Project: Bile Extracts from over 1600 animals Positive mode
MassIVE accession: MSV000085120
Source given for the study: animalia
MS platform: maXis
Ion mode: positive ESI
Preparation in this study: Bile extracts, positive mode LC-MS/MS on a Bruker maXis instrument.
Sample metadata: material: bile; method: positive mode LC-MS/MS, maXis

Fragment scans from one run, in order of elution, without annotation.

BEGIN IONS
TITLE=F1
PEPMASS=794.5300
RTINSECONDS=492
146.981 121
184.073 882
185.077 64
611.464 999
612.467 405
613.475 383
614.479 134
615.494 68
735.457 447
736.461 193
737.471 235
738.476 69
739.485 54
794.528 178
END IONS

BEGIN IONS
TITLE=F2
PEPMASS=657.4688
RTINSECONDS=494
175.155 10
184.071 21
209.114 9
241.068 9
281.143 11
319.239 9
333.238 59
347.220 90
429.264 10
472.305 14
557.311 13
655.346 10
655.462 35
657.470 999
END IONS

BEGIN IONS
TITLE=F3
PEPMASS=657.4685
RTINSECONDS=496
184.043 21
184.069 37
333.198 22
333.241 63
344.156 18
347.216 87
348.219 20
362.172 18
365.216 22
408.162 19
430.266 22
519.333 18
655.443 20
657.462 999
END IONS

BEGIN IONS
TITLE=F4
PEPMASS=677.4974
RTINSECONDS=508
184.070 195
209.114 999
210.117 162
221.116 804
235.128 317
248.141 163
249.146 138
265.141 626
295.150 144
333.236 112
335.251 115
365.228 292
675.486 101
677.490 208
END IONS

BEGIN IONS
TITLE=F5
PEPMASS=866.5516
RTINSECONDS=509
146.982 179
184.074 203
613.475 272
615.494 898
616.495 476
737.437 182
737.479 223
738.480 132
739.480 999
740.492 338
797.558 148
798.558 960
799.573 487
800.578 176
END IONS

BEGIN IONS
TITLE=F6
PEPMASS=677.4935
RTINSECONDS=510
184.072 160
209.114 545
210.123 72
221.115 999
235.130 299
236.134 67
248.139 176
249.142 113
265.139 290
295.150 193
333.237 151
335.249 116
365.231 189
677.488 108
END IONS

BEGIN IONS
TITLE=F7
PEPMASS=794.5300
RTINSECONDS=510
146.981 212
184.073 770
185.076 82
575.502 57
611.464 110
613.477 999
614.481 292
615.493 871
616.503 89
735.455 88
737.471 671
738.477 224
739.488 539
740.494 71
END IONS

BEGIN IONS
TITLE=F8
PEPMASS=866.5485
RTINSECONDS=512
184.075 158
613.485 684
614.486 330
615.496 788
616.472 166
616.512 320
737.474 742
738.476 420
739.482 999
740.489 440
796.550 539
797.558 283
798.563 923
799.569 651
END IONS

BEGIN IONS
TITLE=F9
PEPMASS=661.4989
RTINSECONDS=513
264.250 32
333.242 60
349.212 43
349.234 67
351.255 37
365.224 180
366.222 45
367.245 64
368.253 33
658.473 54
658.571 37
658.613 67
659.485 291
661.498 999
END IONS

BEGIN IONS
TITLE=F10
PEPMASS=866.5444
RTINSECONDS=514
146.983 196
184.072 164
613.482 815
614.491 400
615.497 786
616.485 172
737.473 862
738.479 456
739.490 999
740.495 362
796.555 833
797.544 465
798.559 834
799.562 428
END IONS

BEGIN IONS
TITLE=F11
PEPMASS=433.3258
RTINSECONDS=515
107.087 117
111.119 75
133.104 121
134.106 67
139.071 93
149.135 68
158.967 75
175.132 84
202.902 73
245.226 78
317.176 82
317.242 999
318.248 240
319.258 78
END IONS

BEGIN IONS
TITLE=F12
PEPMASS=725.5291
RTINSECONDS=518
146.981 21
184.073 46
331.222 87
332.224 16
333.180 21
333.239 317
334.239 98
349.236 15
415.290 21
429.225 17
433.294 17
723.409 24
723.517 181
725.535 999
END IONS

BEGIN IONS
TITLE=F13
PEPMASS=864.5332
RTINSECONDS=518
184.074 108
471.238 87
613.478 700
614.487 309
615.502 396
616.498 139
737.476 999
738.469 397
739.489 396
740.488 114
796.546 588
797.557 227
798.559 508
799.558 205
END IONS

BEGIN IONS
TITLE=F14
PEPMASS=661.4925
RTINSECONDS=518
209.114 34
349.228 49
363.218 69
364.218 74
365.224 115
367.241 34
473.357 32
559.377 35
658.476 120
658.600 95
659.309 41
659.485 999
659.628 92
661.498 702
END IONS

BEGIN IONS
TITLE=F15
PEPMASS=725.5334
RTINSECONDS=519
184.078 24
331.219 70
332.228 25
333.239 274
334.242 64
415.287 28
430.230 21
542.494 25
657.482 20
722.570 22
723.403 32
723.463 84
723.521 238
725.533 999
END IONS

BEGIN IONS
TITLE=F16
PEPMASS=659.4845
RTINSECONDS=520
209.113 70
263.130 31
333.248 52
349.234 53
350.247 41
363.209 76
365.229 111
373.271 31
473.353 109
559.380 54
656.455 66
657.344 45
657.466 167
659.487 999
END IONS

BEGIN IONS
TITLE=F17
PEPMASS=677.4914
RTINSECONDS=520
184.077 380
200.952 284
209.114 335
221.114 739
222.115 144
235.130 624
263.128 213
264.132 716
265.133 284
295.151 999
333.239 186
365.221 241
675.465 178
677.492 172
END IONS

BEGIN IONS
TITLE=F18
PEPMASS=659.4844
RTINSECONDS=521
209.113 47
261.148 29
265.144 40
333.236 60
349.230 66
363.217 142
364.218 36
365.225 87
367.200 36
473.349 47
559.393 82
656.466 42
657.459 174
659.484 999
END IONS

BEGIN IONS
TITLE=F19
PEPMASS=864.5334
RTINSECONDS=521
146.981 118
184.075 207
613.480 618
614.487 354
615.494 265
616.484 122
625.516 68
737.469 999
738.478 446
739.493 366
740.491 273
796.541 507
797.545 369
798.561 342
END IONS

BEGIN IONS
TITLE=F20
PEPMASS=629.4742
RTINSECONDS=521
249.147 140
317.207 189
318.208 305
331.228 130
333.243 158
335.186 260
335.219 363
336.218 165
337.231 173
347.222 168
349.233 681
350.230 116
627.448 303
629.469 999
END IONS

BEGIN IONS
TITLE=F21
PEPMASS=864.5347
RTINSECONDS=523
146.984 133
184.074 134
613.474 735
614.483 172
615.493 485
737.482 999
738.470 323
739.480 484
796.536 615
797.497 130
797.559 307
798.419 125
798.559 406
799.559 245
END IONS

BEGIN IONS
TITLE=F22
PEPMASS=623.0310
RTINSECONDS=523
317.204 250
351.945 104
393.970 282
413.974 203
415.977 141
455.992 132
475.990 242
477.990 345
540.006 999
541.003 110
557.963 101
558.002 248
621.446 110
623.027 776
END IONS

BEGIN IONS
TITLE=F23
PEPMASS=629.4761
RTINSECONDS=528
317.211 101
319.208 159
321.242 282
331.225 479
333.236 972
334.202 84
334.245 199
335.222 239
336.223 92
337.225 144
349.233 792
350.234 180
627.454 107
629.476 999
END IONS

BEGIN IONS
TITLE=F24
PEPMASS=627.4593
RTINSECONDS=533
216.924 126
226.949 273
277.138 130
319.220 999
320.226 210
331.214 168
333.239 607
335.157 97
335.218 576
347.224 126
349.228 224
421.233 82
625.468 112
627.452 337
END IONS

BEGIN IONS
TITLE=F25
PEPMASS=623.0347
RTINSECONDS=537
158.963 107
216.916 166
226.952 184
289.943 114
331.953 149
393.969 236
413.977 124
455.985 261
475.991 230
477.987 320
540.002 951
558.016 351
619.500 120
623.027 999
END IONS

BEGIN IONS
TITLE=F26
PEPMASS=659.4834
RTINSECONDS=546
207.138 193
221.113 311
235.128 393
237.105 238
251.125 999
252.126 112
261.142 413
265.141 552
279.149 138
333.230 183
349.231 345
351.242 217
503.365 135
659.481 317
END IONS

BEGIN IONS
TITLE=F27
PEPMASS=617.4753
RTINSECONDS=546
135.004 91
158.965 96
209.113 191
216.927 128
226.950 131
321.204 285
322.205 76
322.232 155
323.211 134
349.181 72
349.238 340
540.007 70
615.449 92
617.475 999
END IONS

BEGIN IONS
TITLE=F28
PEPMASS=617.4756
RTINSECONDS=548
158.964 151
209.113 142
216.923 107
226.949 126
281.134 134
319.226 99
320.226 82
321.200 203
321.235 266
322.220 178
322.243 229
349.233 201
421.231 104
617.476 999
END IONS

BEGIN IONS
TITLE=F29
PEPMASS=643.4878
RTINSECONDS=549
190.924 39
195.103 92
200.948 41
234.955 53
244.967 39
281.130 122
331.216 37
349.228 284
350.242 97
351.236 170
352.246 96
641.430 143
641.477 116
643.482 999
END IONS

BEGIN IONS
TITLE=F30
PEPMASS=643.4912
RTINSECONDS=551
184.890 36
195.100 29
200.950 69
221.116 54
251.123 92
281.136 48
347.229 35
349.234 276
350.237 77
351.255 53
352.250 30
641.439 61
641.473 110
643.491 999
END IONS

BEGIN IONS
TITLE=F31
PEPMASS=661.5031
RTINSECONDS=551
209.114 437
221.115 999
222.115 121
235.129 696
236.138 122
249.144 122
251.121 98
263.124 369
277.144 377
278.147 145
333.236 248
347.221 96
349.232 264
659.500 99
END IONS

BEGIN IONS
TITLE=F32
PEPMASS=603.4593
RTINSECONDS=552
307.226 262
308.207 80
309.198 71
319.227 60
320.219 86
321.235 205
322.224 66
347.220 89
348.219 41
349.229 160
600.464 52
601.376 51
601.466 187
603.457 999
END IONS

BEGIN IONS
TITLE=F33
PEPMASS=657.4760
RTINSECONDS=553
209.113 399
221.113 529
235.127 279
251.129 71
261.148 112
263.119 99
277.140 999
278.139 143
291.151 116
333.236 87
335.253 76
347.212 124
349.233 181
655.491 87
END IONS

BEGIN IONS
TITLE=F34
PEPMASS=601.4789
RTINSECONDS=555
307.181 100
307.224 475
317.201 195
317.234 137
319.223 999
320.226 339
321.230 288
322.238 94
342.195 316
343.218 138
347.214 138
349.228 106
599.449 162
601.472 931
END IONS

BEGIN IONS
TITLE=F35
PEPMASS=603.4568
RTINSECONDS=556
265.248 30
305.219 31
307.225 57
309.191 32
319.165 29
319.223 264
320.217 54
321.232 96
331.224 20
347.217 70
349.206 21
349.242 42
601.482 233
603.457 999
END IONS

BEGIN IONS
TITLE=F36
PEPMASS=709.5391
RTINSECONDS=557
184.068 35
226.937 45
317.190 44
317.237 170
318.233 30
333.236 86
413.270 43
415.279 999
416.284 249
417.286 40
433.293 186
453.274 31
707.482 59
709.537 529
END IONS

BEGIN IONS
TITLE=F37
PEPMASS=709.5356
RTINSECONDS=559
200.954 40
226.948 121
244.977 31
317.244 96
318.246 41
415.199 38
415.280 999
416.231 49
416.284 228
417.282 40
419.254 36
433.292 143
707.520 47
709.538 430
END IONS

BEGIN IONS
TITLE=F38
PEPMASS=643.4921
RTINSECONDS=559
195.099 63
200.948 97
218.929 64
221.115 105
226.948 98
234.917 70
235.105 87
277.142 273
333.243 226
347.192 66
349.231 355
351.249 86
363.251 186
643.485 999
END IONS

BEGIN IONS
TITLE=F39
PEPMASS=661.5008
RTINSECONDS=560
165.089 59
195.099 87
207.135 203
221.116 262
235.129 64
249.145 46
251.124 999
252.127 108
279.154 82
333.237 44
349.234 195
350.237 53
351.245 47
661.492 41
END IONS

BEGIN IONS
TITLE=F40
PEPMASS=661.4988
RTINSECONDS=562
165.088 65
195.097 85
207.135 109
221.114 372
222.118 54
223.125 37
237.108 55
251.124 999
252.128 117
333.234 49
349.234 181
350.234 34
351.247 53
661.500 37
END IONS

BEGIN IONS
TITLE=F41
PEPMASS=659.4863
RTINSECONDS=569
200.951 29
216.921 41
221.116 161
233.152 96
234.157 38
235.134 54
251.122 50
277.140 999
278.143 121
279.152 33
291.154 95
305.172 64
333.239 35
657.506 79
END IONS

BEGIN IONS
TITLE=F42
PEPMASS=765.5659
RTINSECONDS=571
158.968 73
184.071 127
200.957 96
216.920 105
218.927 68
226.945 124
421.200 97
421.237 119
422.237 63
494.279 66
699.639 89
763.516 74
763.555 83
765.565 999
END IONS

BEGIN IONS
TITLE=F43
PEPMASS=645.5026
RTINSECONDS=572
135.002 28
164.916 66
200.953 34
216.932 38
226.953 47
232.911 36
264.261 35
270.965 27
333.244 60
349.235 209
350.241 63
363.241 37
643.516 44
645.505 999
END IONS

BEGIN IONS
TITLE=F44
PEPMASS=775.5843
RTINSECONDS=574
184.073 999
185.078 71
200.953 63
216.926 59
222.883 25
226.951 80
232.914 28
333.237 218
334.244 39
437.192 31
758.579 28
773.397 25
773.576 57
775.584 415
END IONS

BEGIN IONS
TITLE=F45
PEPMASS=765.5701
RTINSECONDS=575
158.959 112
184.075 339
185.075 109
218.924 76
226.953 388
333.234 582
334.241 117
354.892 106
419.253 355
421.235 173
494.275 110
698.650 88
701.531 93
765.561 999
END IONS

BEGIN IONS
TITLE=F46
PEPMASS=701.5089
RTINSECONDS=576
158.964 189
184.073 961
200.947 77
226.950 497
362.932 75
419.174 75
419.254 999
420.257 341
562.484 110
563.504 82
645.373 185
646.350 90
699.636 82
701.509 80
END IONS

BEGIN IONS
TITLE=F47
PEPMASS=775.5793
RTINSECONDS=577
184.073 999
185.073 45
200.951 45
206.894 27
216.919 30
226.949 87
228.947 28
331.234 26
333.239 340
334.246 76
336.898 28
773.463 34
773.567 135
775.584 933
END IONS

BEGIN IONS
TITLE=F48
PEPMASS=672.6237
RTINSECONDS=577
135.009 34
200.949 110
216.920 161
218.920 33
226.944 50
264.273 55
270.977 60
283.266 61
312.289 47
323.193 65
327.221 49
419.248 121
420.263 41
672.627 999
END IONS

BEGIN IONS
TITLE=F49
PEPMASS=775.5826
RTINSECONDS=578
158.948 38
179.110 31
184.073 999
185.072 38
200.910 32
200.949 47
216.925 119
226.952 95
333.190 41
333.240 296
334.243 47
773.496 30
773.581 136
775.580 580
END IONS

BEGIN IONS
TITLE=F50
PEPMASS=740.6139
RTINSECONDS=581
118.972 61
158.960 70
175.938 56
200.953 114
203.003 74
216.924 326
218.921 94
226.950 284
419.253 108
672.631 999
673.543 96
673.632 631
674.646 168
738.552 85
END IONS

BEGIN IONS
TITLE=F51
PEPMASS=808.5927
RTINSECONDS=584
135.000 96
146.982 410
184.071 188
200.952 132
216.920 214
226.950 312
270.979 183
336.925 105
625.510 181
627.489 100
672.622 999
673.630 568
750.517 104
753.481 101
END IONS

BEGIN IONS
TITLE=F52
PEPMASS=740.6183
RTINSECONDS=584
200.953 182
216.926 220
218.912 66
226.949 248
270.972 86
421.233 69
454.288 69
613.489 60
672.490 82
672.629 999
673.495 77
673.626 407
674.622 109
737.570 60
END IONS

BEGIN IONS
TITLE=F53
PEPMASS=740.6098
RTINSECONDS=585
135.004 97
158.965 83
200.953 231
216.923 259
218.924 68
226.945 229
270.981 97
336.927 111
398.334 97
672.507 94
672.629 999
673.518 63
673.634 487
674.628 144
END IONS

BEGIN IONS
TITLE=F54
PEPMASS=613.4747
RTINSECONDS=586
158.966 72
209.111 69
216.919 206
218.891 55
218.922 69
226.950 176
283.262 191
331.222 999
332.162 50
332.219 194
333.237 684
334.245 94
421.222 87
613.471 653
END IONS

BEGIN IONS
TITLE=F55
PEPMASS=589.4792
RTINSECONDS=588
135.004 40
158.967 36
200.953 110
219.054 41
305.215 39
331.222 153
332.226 38
333.166 58
333.238 999
334.242 228
335.243 38
587.460 127
587.545 75
589.476 910
END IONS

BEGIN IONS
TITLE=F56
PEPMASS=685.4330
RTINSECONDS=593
685.433 999
END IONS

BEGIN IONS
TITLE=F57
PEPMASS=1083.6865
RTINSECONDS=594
146.978 17
158.963 17
216.921 48
218.920 13
226.949 111
321.145 28
352.898 17
421.131 35
421.230 999
422.159 21
422.236 212
423.246 46
685.441 23
686.440 13
END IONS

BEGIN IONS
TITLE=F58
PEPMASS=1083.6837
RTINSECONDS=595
158.961 30
216.917 43
226.952 123
270.974 21
321.141 33
352.908 18
362.922 46
421.090 21
421.231 999
422.161 27
422.234 198
423.233 54
430.906 18
685.443 25
END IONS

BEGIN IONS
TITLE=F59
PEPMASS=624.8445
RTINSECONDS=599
158.962 300
200.951 99
216.923 375
218.916 149
226.951 614
413.968 65
421.230 108
455.992 85
477.977 60
540.002 183
541.007 81
621.897 60
622.025 999
623.023 240
END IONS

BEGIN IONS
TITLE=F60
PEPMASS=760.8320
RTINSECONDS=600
146.978 41
158.959 238
184.072 999
185.075 67
200.948 73
216.923 383
218.919 131
226.950 788
227.960 71
270.979 72
286.965 48
352.898 132
421.214 98
494.300 58
END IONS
